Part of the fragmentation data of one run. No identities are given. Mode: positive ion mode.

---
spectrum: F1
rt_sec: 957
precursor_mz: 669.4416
mzs: [667.434, 667.769]
intensities: [100, 96]

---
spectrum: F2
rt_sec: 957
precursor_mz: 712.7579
mzs: [409.254, 475.254, 510.206, 630.205, 663.087, 667.219, 667.432, 667.686, 667.764, 667.870, 667.939, 668.098, 668.427, 668.783, 670.387, 686.435, 697.746, 710.765]
intensities: [9, 9, 9, 9, 10, 10, 77, 16, 100, 12, 9, 55, 40, 17, 10, 8, 9, 23]

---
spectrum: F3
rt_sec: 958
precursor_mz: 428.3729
mzs: [144.984, 159.974, 183.180, 204.171, 232.166, 241.053, 273.218, 287.218, 293.192, 300.224, 333.090, 341.111, 343.218, 381.189, 397.172, 413.361, 426.361, 428.374]
intensities: [6, 9, 9, 8, 8, 8, 7, 7, 6, 11, 9, 8, 7, 7, 8, 6, 8, 100]

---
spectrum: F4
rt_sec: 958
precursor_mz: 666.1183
mzs: [157.097, 233.163, 331.196, 351.211, 371.225, 380.240, 389.237, 409.254, 409.755, 438.272, 447.279, 467.296, 467.797, 496.314, 496.820, 505.319, 563.362, 621.398]
intensities: [44, 31, 40, 49, 38, 38, 83, 66, 46, 60, 100, 85, 32, 61, 31, 54, 64, 61]

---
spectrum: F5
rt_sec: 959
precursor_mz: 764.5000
mzs: [158.107, 228.819, 389.230, 409.752, 455.289, 466.271, 467.302, 496.825, 554.363, 561.614, 583.371, 649.295, 667.434, 667.772, 668.103, 718.800, 755.359, 764.503]
intensities: [15, 15, 19, 15, 14, 14, 14, 14, 15, 21, 16, 15, 27, 41, 22, 18, 14, 100]

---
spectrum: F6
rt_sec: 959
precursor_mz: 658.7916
mzs: [117.088, 157.097, 380.237, 389.238, 400.251, 409.257, 409.755, 438.272, 438.780, 447.278, 467.288, 467.797, 496.819, 505.314, 525.334, 525.834, 563.352, 621.408]
intensities: [65, 35, 69, 43, 30, 81, 53, 77, 34, 70, 100, 31, 29, 52, 52, 31, 36, 27]

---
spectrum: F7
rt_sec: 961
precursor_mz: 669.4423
mzs: [667.436, 667.772]
intensities: [100, 98]

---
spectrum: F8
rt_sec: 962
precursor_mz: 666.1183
mzs: [117.087, 157.100, 331.198, 380.233, 389.241, 409.255, 409.760, 410.260, 438.274, 438.777, 447.279, 467.294, 467.791, 496.316, 496.814, 505.319, 563.359, 621.399]
intensities: [39, 44, 46, 43, 72, 100, 55, 35, 64, 44, 94, 57, 36, 86, 38, 92, 72, 66]

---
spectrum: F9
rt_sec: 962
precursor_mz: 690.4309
mzs: [232.112, 351.731, 380.272, 666.800, 667.436, 667.542, 667.767, 668.103, 668.436, 668.758, 669.110, 669.590, 677.551, 686.777, 687.103, 687.458, 687.793, 688.100]
intensities: [5, 6, 5, 5, 97, 5, 100, 65, 30, 12, 8, 6, 6, 7, 7, 14, 8, 9]

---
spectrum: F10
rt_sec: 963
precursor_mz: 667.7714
mzs: [117.088, 157.096, 313.190, 371.228, 380.232, 389.237, 409.257, 438.270, 438.777, 447.280, 467.295, 467.794, 496.815, 505.319, 525.338, 563.364, 621.401, 667.772]
intensities: [1, 1, 1, 1, 1, 1, 1, 1, 1, 2, 1, 1, 1, 1, 1, 1, 1, 100]

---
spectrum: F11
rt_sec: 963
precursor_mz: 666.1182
mzs: [175.127, 313.189, 351.215, 380.231, 380.735, 389.238, 409.254, 438.274, 438.777, 447.278, 448.280, 467.296, 467.792, 496.320, 505.323, 525.336, 563.362, 621.405]
intensities: [63, 45, 47, 47, 37, 79, 76, 100, 45, 75, 38, 58, 42, 55, 82, 38, 60, 50]

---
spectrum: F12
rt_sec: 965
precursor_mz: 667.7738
mzs: [233.164, 380.235, 380.737, 389.239, 409.256, 409.753, 438.274, 438.781, 447.280, 467.296, 467.802, 496.311, 505.323, 525.336, 563.364, 583.373, 621.401, 667.773]
intensities: [1, 1, 1, 1, 1, 1, 1, 1, 2, 1, 1, 1, 1, 1, 1, 1, 1, 100]

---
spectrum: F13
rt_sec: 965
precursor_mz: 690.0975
mzs: [667.437, 667.545, 667.770, 668.105, 668.242, 668.441, 668.770, 669.094, 669.135, 669.468, 686.127, 686.781, 687.120, 687.451, 687.784]
intensities: [100, 6, 94, 64, 4, 31, 8, 8, 5, 4, 4, 8, 22, 17, 9]

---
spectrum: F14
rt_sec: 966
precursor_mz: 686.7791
mzs: [496.336, 506.313, 554.852, 582.357, 640.948, 654.800, 667.331, 667.437, 667.544, 667.771, 667.963, 668.109, 668.428, 670.085, 671.925, 674.343, 684.447, 686.785]
intensities: [6, 5, 4, 5, 5, 5, 5, 100, 5, 100, 5, 61, 12, 5, 6, 4, 4, 65]

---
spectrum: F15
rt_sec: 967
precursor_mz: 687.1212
mzs: [313.184, 379.226, 605.373, 667.441, 667.522, 667.776, 667.852, 668.111, 668.197, 668.448, 668.671, 668.772, 668.899, 669.115, 672.738, 675.339, 681.230, 687.118]
intensities: [5, 5, 4, 100, 6, 95, 6, 49, 6, 24, 5, 9, 4, 7, 4, 4, 4, 58]

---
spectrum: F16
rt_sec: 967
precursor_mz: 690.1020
mzs: [667.438, 667.774, 667.854, 668.109, 668.447, 668.770, 686.427, 686.790, 687.124, 687.460, 687.786, 688.120]
intensities: [75, 100, 6, 73, 20, 15, 6, 15, 29, 14, 9, 7]

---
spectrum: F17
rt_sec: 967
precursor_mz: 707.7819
mzs: [161.016, 179.068, 226.946, 246.091, 518.299, 553.351, 603.501, 661.449, 661.771, 662.095, 662.456, 667.432, 667.775, 686.119, 686.784, 687.110, 687.466, 707.785]
intensities: [5, 7, 11, 5, 5, 5, 6, 8, 10, 6, 7, 12, 7, 5, 16, 11, 7, 100]

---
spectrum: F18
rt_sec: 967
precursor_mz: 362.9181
mzs: [118.968, 158.959, 159.010, 174.985, 203.019, 210.179, 221.112, 226.944, 227.953, 228.071, 242.280, 293.137, 343.248, 355.261, 360.364, 361.179, 361.209, 361.323]
intensities: [8, 100, 10, 8, 7, 9, 8, 15, 9, 7, 7, 7, 9, 9, 12, 14, 12, 7]

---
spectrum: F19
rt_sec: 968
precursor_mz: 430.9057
mzs: [90.975, 130.153, 158.961, 159.958, 162.988, 165.165, 166.960, 167.986, 211.045, 217.188, 226.947, 285.074, 294.930, 313.216, 375.073, 428.337, 429.270, 429.308]
intensities: [12, 7, 100, 6, 6, 6, 6, 6, 6, 6, 49, 6, 9, 7, 6, 8, 7, 6]

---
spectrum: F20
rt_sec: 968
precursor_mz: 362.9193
mzs: [90.976, 158.961, 167.989, 170.025, 176.974, 182.890, 184.199, 226.947, 228.015, 228.955, 230.039, 232.997, 243.092, 270.185, 347.120, 360.225, 360.372, 361.142]
intensities: [10, 100, 10, 9, 9, 12, 9, 50, 10, 10, 9, 9, 12, 10, 11, 9, 9, 11]

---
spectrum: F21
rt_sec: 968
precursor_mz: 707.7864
mzs: [121.027, 179.068, 226.945, 228.950, 313.200, 351.226, 390.251, 440.257, 661.426, 662.113, 667.448, 668.104, 679.438, 686.788, 687.119, 687.457, 688.132, 707.782]
intensities: [9, 7, 5, 5, 5, 5, 5, 5, 5, 5, 5, 5, 5, 13, 28, 9, 6, 100]

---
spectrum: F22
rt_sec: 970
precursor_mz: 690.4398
mzs: [216.919, 226.946, 667.447, 667.781, 668.117, 668.450, 668.779, 686.788, 687.128, 687.462, 687.797, 688.133]
intensities: [6, 7, 74, 100, 64, 23, 11, 8, 13, 12, 6, 4]

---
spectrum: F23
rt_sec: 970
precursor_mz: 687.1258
mzs: [667.446, 667.627, 667.780, 668.112, 668.447, 687.126]
intensities: [100, 4, 85, 47, 13, 58]

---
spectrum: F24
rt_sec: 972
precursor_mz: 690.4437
mzs: [226.949, 667.445, 667.783, 667.883, 668.116, 668.447, 668.776, 669.131, 686.795, 687.129, 687.463, 687.795, 688.125]
intensities: [12, 85, 100, 4, 62, 28, 10, 4, 10, 26, 24, 9, 8]

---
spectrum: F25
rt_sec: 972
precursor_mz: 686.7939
mzs: [215.147, 226.948, 389.245, 409.258, 447.281, 505.342, 563.366, 621.413, 667.448, 667.614, 667.780, 667.949, 668.117, 668.459, 668.802, 679.442, 684.880, 686.794]
intensities: [5, 12, 6, 9, 10, 5, 5, 7, 86, 5, 82, 6, 55, 10, 6, 9, 6, 100]

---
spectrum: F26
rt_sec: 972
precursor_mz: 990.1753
mzs: [115.078, 157.124, 158.961, 175.131, 215.137, 226.947, 242.919, 310.928, 498.886, 503.320, 505.329, 563.377, 566.875, 622.411, 679.456, 737.484, 795.538, 990.174]
intensities: [5, 4, 6, 6, 7, 12, 6, 6, 5, 4, 6, 4, 4, 5, 7, 10, 4, 100]

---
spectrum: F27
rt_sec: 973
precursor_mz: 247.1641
mzs: [107.061, 124.086, 125.088, 148.086, 149.089, 165.109, 189.111]
intensities: [18, 100, 11, 35, 6, 19, 7]

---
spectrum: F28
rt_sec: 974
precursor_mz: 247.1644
mzs: [107.061, 124.086, 125.089, 148.086, 149.088, 165.111]
intensities: [14, 100, 9, 46, 8, 10]

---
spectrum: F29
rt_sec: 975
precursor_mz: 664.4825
mzs: [117.090, 175.130, 233.172, 342.220, 351.223, 371.236, 380.242, 380.754, 389.248, 409.264, 438.289, 439.291, 447.286, 467.306, 496.321, 505.327, 563.372, 621.418]
intensities: [60, 45, 41, 63, 48, 49, 60, 39, 71, 80, 94, 40, 69, 63, 51, 100, 72, 62]

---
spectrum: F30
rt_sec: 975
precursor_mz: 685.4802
mzs: [99.078, 117.089, 215.142, 273.183, 342.222, 351.221, 389.250, 409.258, 438.789, 447.292, 467.297, 496.330, 505.334, 563.371, 621.421, 667.445, 679.454, 680.458]
intensities: [53, 63, 68, 44, 42, 54, 100, 62, 48, 79, 42, 52, 68, 76, 60, 53, 72, 50]

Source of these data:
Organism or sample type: Homo sapiens
MS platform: maXis
Study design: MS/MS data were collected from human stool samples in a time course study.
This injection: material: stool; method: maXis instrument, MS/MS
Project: Human Stool Study from Human Stool
Tags: Human, Time Course, Stool
Accession: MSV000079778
